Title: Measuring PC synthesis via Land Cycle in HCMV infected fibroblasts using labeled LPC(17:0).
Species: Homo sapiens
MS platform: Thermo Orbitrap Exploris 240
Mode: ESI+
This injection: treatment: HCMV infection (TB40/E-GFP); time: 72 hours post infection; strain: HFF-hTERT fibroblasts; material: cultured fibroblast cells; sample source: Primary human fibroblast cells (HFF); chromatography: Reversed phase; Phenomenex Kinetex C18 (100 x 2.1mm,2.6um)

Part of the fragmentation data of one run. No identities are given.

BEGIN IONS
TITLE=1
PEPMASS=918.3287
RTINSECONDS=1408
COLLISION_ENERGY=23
130.0602 20
147.1058 17
202.0775 100
203.0820 19
305.6669 17
333.1681 20
403.1856 23
506.3725 18
677.0591 21
879.4513 19
END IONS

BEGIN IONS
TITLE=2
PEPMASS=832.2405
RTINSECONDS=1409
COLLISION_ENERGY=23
202.0777 48
221.0849 14
228.9634 11
239.0959 18
281.0511 11
299.0621 41
355.0704 100
411.3614 11
415.0359 20
429.0892 25
503.1069 14
658.8198 10
683.7275 12
694.5257 12
END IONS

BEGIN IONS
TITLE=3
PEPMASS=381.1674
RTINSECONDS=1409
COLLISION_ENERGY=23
54.0093 5
79.0333 5
183.7957 5
202.0780 27
305.3339 5
381.1676 100
END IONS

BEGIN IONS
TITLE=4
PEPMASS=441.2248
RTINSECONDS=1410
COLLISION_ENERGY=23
72.9948 3
81.0722 3
202.0780 20
203.0179 3
260.2222 4
282.2808 3
367.4038 3
441.2247 100
END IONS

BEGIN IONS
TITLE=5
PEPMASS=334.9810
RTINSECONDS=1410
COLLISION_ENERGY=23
99.8690 13
101.8586 13
166.2032 17
202.0778 100
205.0236 21
END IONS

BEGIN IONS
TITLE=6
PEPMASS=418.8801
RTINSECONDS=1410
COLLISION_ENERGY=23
53.7770 80
70.6845 82
96.1745 100
97.5008 84
109.8068 81
111.6536 81
114.7228 94
118.4095 84
138.8083 77
186.3773 96
227.4753 92
233.7146 77
END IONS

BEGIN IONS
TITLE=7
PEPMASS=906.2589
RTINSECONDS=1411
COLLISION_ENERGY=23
191.1310 50
346.8954 44
404.6839 39
429.0892 100
498.5723 39
640.5980 45
END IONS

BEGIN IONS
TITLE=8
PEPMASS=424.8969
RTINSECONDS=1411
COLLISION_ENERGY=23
59.9559 91
60.9568 89
85.9245 90
136.0090 87
343.3516 100
399.4630 93
END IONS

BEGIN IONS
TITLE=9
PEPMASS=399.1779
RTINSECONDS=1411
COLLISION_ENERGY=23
228.9664 3
323.9918 2
331.0646 2
399.1778 100
END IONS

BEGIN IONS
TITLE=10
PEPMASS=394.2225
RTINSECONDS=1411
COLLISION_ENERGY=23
66.9346 99
67.0755 100
125.0731 93
END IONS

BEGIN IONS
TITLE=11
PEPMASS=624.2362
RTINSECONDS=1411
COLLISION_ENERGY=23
85.9699 96
88.9037 94
153.8605 91
182.8378 94
408.9150 100
592.7258 98
END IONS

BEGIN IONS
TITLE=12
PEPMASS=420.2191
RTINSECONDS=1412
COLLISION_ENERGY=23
77.9025 76
95.9955 87
234.7669 100
370.9639 83
387.2455 93
391.7902 98
392.9533 97
END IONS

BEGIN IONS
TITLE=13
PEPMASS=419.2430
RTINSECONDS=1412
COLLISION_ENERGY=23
52.1417 100
57.7392 82
79.3844 81
92.5505 94
93.5556 76
95.7199 79
115.4805 82
135.8436 83
143.2076 88
146.1826 88
255.3282 86
326.7249 85
END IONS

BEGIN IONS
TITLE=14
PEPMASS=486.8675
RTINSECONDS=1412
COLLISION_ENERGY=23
67.8806 43
75.9083 41
106.0045 51
135.1375 40
136.8320 43
202.0895 100
271.9431 47
272.7417 52
405.1546 48
414.8662 52
459.5628 42
469.1823 49
END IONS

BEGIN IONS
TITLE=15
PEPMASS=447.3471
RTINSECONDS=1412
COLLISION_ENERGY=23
158.1154 56
161.8761 68
261.0087 65
429.1485 100
431.0631 66
436.8867 65
END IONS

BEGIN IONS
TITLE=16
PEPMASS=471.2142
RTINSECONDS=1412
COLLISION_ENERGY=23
67.0544 17
78.1097 18
436.2942 18
471.2144 100
END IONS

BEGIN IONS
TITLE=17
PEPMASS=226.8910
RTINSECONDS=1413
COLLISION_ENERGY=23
104.0797 95
152.9073 100
178.0932 97
END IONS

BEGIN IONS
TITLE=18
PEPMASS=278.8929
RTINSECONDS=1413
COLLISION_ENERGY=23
52.5561 96
61.3704 85
75.1570 88
80.7771 95
80.9523 90
91.7519 96
96.3663 96
103.4611 100
111.7473 97
148.7376 89
231.0941 96
END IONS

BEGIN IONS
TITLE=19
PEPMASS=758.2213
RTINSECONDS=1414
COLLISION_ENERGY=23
149.0452 12
167.0558 7
202.0892 10
221.0844 16
225.0433 7
239.0956 23
281.0506 34
299.0614 100
341.0179 7
355.0699 46
359.0283 34
415.0361 43
429.0889 66
503.1068 62
END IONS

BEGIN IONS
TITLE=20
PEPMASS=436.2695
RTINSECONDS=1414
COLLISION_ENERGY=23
111.9233 51
202.0895 100
217.0366 60
224.9408 60
227.9254 61
363.1464 59
END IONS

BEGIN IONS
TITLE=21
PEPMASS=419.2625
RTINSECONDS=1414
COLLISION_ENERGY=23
59.6572 77
59.7835 78
63.7820 82
67.1531 84
69.2822 100
75.4190 91
92.6893 77
205.8129 89
225.1416 85
266.9604 84
311.4905 100
END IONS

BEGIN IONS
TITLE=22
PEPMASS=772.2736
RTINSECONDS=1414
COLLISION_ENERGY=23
80.9480 89
202.0894 100
282.0556 61
317.9566 63
346.2063 66
347.4230 60
379.7766 65
384.3283 69
458.3419 62
583.0355 70
615.6586 70
END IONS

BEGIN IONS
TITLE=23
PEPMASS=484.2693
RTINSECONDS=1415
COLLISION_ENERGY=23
96.9230 41
108.0334 42
153.8751 47
156.1512 39
309.9244 48
316.8920 42
400.4810 45
454.2582 46
473.5139 47
484.2747 100
END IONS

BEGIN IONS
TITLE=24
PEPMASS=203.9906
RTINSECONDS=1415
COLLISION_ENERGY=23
93.9360 16
203.9907 100
END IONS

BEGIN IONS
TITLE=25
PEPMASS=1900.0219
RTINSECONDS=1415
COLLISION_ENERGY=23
162.6100 78
163.2638 70
171.3774 88
202.0894 100
464.3465 80
610.6121 71
688.1345 72
877.2603 76
1083.9629 73
1205.1432 75
1635.3533 80
END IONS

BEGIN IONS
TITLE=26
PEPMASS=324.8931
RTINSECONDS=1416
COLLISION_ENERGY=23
53.0176 71
57.0173 83
127.1150 80
205.0240 84
228.9655 100
231.1532 69
END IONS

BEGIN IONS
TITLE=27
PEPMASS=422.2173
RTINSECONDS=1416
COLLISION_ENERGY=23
96.9706 87
151.1981 95
248.0601 100
339.2427 97
END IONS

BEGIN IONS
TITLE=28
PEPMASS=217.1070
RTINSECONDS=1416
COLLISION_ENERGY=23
123.1160 27
155.0701 48
217.1065 100
END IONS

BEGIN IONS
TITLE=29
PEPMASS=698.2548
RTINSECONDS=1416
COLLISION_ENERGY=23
75.9352 82
108.1434 74
166.0031 89
173.8994 88
214.9320 83
232.9527 84
280.6906 75
295.1027 100
369.1227 99
395.7772 83
511.9746 78
END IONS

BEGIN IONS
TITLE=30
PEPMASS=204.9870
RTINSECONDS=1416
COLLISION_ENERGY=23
72.0853 11
83.9067 13
84.9599 14
88.9784 17
139.0316 12
160.0814 12
202.0895 25
204.9870 100
END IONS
